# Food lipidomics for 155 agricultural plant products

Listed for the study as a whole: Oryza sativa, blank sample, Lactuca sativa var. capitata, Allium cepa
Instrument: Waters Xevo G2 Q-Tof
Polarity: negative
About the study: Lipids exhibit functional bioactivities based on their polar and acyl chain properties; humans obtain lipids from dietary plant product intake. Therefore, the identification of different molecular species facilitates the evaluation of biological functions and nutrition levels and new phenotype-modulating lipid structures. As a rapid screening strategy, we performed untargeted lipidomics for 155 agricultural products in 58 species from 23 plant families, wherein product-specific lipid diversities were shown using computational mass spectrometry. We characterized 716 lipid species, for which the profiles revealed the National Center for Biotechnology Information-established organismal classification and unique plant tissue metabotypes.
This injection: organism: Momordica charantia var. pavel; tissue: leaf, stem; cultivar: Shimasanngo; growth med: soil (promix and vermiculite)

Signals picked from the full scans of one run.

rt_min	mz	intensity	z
1.94	453.278	7.5e2	-
1.95	320.717	3.9e2	-
1.96	541.343	2.4e2	-
1.96	255.821	5.1e2	-
1.96	671.478	4.6e2	-
1.96	144.925	2.7e2	-
1.97	199.806	7.3e2	-
1.97	259.813	2.5e2	-
1.97	784.424	2.3e2	-
1.97	115.922	2.0e2	-
1.97	109.041	6.5e2	-
1.97	297.866	3.1e2	-
1.98	322.712	3.1e2	-
1.98	182.835	2.0e2	-
1.99	130.039	2.1e2	-
1.99	106.042	2.1e2	-
1.99	160.847	2.0e2	-
2.00	121.041	4.0e2	-
2.00	540.337	3.9e2	-
2.00	134.036	2.7e2	-
2.00	144.923	3.6e2	-
2.01	257.824	4.6e2	-
2.01	243.905	2.1e2	-
2.02	160.842	2.9e2	-
2.02	137.007	2.8e2	-
2.02	121.040	2.7e2	-
2.03	142.880	2.8e2	-
2.03	671.467	4.0e2	-
2.03	162.839	3.8e2	-
2.05	263.890	5.2e2	-
2.05	134.038	3.4e2	-
2.05	101.932	4.0e2	-
2.05	259.818	2.3e2	-
2.05	303.941	2.1e2	-
2.06	669.451	5.6e2	-
2.06	243.902	4.3e2	-
2.06	658.421	2.9e2	-
2.06	299.205	2.2e2	-
2.07	713.415	4.2e2	-
2.07	134.893	2.2e2	-
2.07	261.892	4.8e2	-
2.08	299.869	2.9e2	-
2.08	263.891	4.1e2	-
2.08	160.843	2.5e2	-
2.08	121.042	2.5e2	-
2.08	916.497	2.0e2	-
2.09	255.823	5.5e2	-
2.10	123.055	2.3e2	-
2.10	810.500	2.3e2	-
2.10	142.883	3.1e2	-
2.11	146.966	3.6e2	-
2.11	657.205	3.5e2	-
2.11	116.927	2.4e2	-
2.11	672.201	2.4e2	-
2.11	124.053	2.2e2	-
2.12	656.214	6.2e2	-
2.12	101.933	3.9e2	-
2.12	693.449	2.8e2	-
2.12	263.886	2.0e2	-
2.12	144.924	2.9e2	-
2.12	136.049	2.2e2	-
2.13	261.894	2.8e2	-
2.13	160.840	2.3e2	-
2.14	769.453	2.6e2	-
2.14	869.496	2.3e2	-
2.14	255.821	5.7e2	-
2.15	142.880	3.8e2	-
2.15	804.518	3.8e2	-
2.15	162.837	2.1e2	-
2.16	144.882	3.9e2	-
2.16	900.503	3.7e2	-
2.16	628.373	3.4e2	-
2.16	137.008	2.3e2	-
2.16	873.483	6.8e2	-
2.16	867.507	4.7e2	-
2.16	106.041	4.5e2	-
2.16	884.508	3.6e2	-
2.17	600.342	7.3e2	-
2.17	838.506	5.9e2	-
2.18	627.365	7.2e2	-
2.18	724.357	2.9e2	-
2.18	857.485	2.7e2	-
2.20	673.262	4.3e2	-
2.20	662.334	4.3e2	-
2.21	224.832	3.1e2	-
2.21	142.883	2.4e2	-
2.22	629.368	3.5e2	-
2.22	691.429	2.4e2	-
2.22	695.471	2.3e2	-
2.22	682.310	2.4e2	-
2.24	495.351	3.9e2	-
2.24	678.382	3.1e2	-
2.25	670.459	2.7e2	-
2.25	162.846	4.4e2	-
2.26	169.879	2.4e2	-
2.26	627.378	3.7e2	-
2.27	261.891	4.0e2	-
2.27	225.797	2.2e2	-
2.27	180.837	5.3e2	-
2.27	107.024	2.6e2	-
2.27	142.886	2.1e2	-
2.29	160.841	3.6e2	-
2.29	320.717	2.6e2	-
2.29	148.052	2.4e2	-
2.29	137.008	2.2e2	-
2.29	134.893	2.0e2	-
2.30	144.924	3.4e2	-
2.30	144.881	3.8e2	-
2.30	320.711	2.7e2	-
2.30	134.039	2.0e2	-
2.30	693.462	2.8e2	-
2.30	660.424	2.6e2	-
2.30	101.931	2.4e2	-
2.32	136.051	2.3e2	-
2.32	160.838	2.3e2	-
2.33	195.808	7.6e2	-
2.33	669.452	5.1e2	1
2.33	255.823	6.1e2	-
2.34	180.839	7.5e2	-
2.34	867.423	3.5e2	-
2.35	142.882	3.4e2	-
2.35	743.414	7.3e2	1
2.35	805.419	2.7e2	-
2.35	259.821	2.5e2	-
2.35	320.722	2.3e2	-
2.35	144.927	2.1e2	-
2.36	670.452	3.4e2	-
2.36	225.798	2.6e2	-
2.37	257.820	5.0e2	-
2.37	671.468	4.0e2	-
2.37	743.421	4.5e2	-
2.37	107.022	2.0e2	-
2.39	695.466	3.2e2	-
2.39	160.843	3.0e2	-
2.39	144.921	3.0e2	-
2.39	162.840	2.8e2	-
2.40	278.220	4.5e2	-
2.40	122.036	2.5e2	-
2.40	378.153	2.2e2	-
2.40	693.459	3.0e2	-
2.40	121.039	2.5e2	-
2.40	225.804	2.4e2	-
2.41	568.374	2.3e2	-
2.41	134.895	2.2e2	-
2.41	169.879	2.8e2	-
2.41	220.848	2.0e2	-
2.42	870.509	4.6e2	-
2.42	160.838	4.5e2	-
2.44	783.482	5.5e2	1
2.44	800.492	2.9e2	-
2.44	799.483	3.5e2	-
2.45	101.936	5.8e2	-
2.45	662.407	7.0e2	-
2.45	144.882	3.4e2	-
2.45	144.926	2.6e2	-
2.46	697.490	2.2e2	-
2.47	693.454	5.2e2	-
2.47	869.481	4.3e2	-
2.47	320.716	3.6e2	-
2.47	134.037	2.5e2	-
2.47	651.409	3.6e2	-
2.47	156.985	3.2e2	-
2.47	871.488	2.8e2	-
2.48	695.471	3.2e2	-
2.48	864.494	2.2e2	-
2.49	299.198	2.2e2	-
2.50	221.842	7.2e2	-
2.50	257.818	6.8e2	-
2.50	199.805	6.1e2	-
2.50	863.494	3.5e2	-
2.50	852.513	3.2e2	1
2.50	691.453	2.9e2	-
2.50	160.838	1.9e2	-
2.51	136.047	5.0e2	-
2.51	130.042	3.1e2	-
2.51	670.460	3.0e2	-
2.52	162.842	2.6e2	-
2.52	869.501	2.5e2	-
2.52	691.439	4.8e2	-
2.53	669.459	4.9e2	-
2.53	842.505	2.8e2	-
2.53	142.884	2.7e2	-
2.53	843.497	2.5e2	-
2.53	259.812	2.1e2	-
2.54	653.419	4.4e2	-
2.54	868.516	3.8e2	-
2.54	107.025	2.7e2	-
2.55	822.510	3.3e2	-
2.55	647.420	2.2e2	-
2.55	636.394	3.6e2	-
2.55	762.256	3.4e2	1
2.55	852.521	2.7e2	-
2.55	133.040	2.8e2	-
2.56	653.438	5.7e2	-
2.56	760.247	4.7e2	-
2.56	851.502	4.2e2	-
2.56	144.923	2.6e2	-
2.57	841.494	3.3e2	-
2.57	201.806	2.0e2	-
2.57	259.819	2.0e2	-
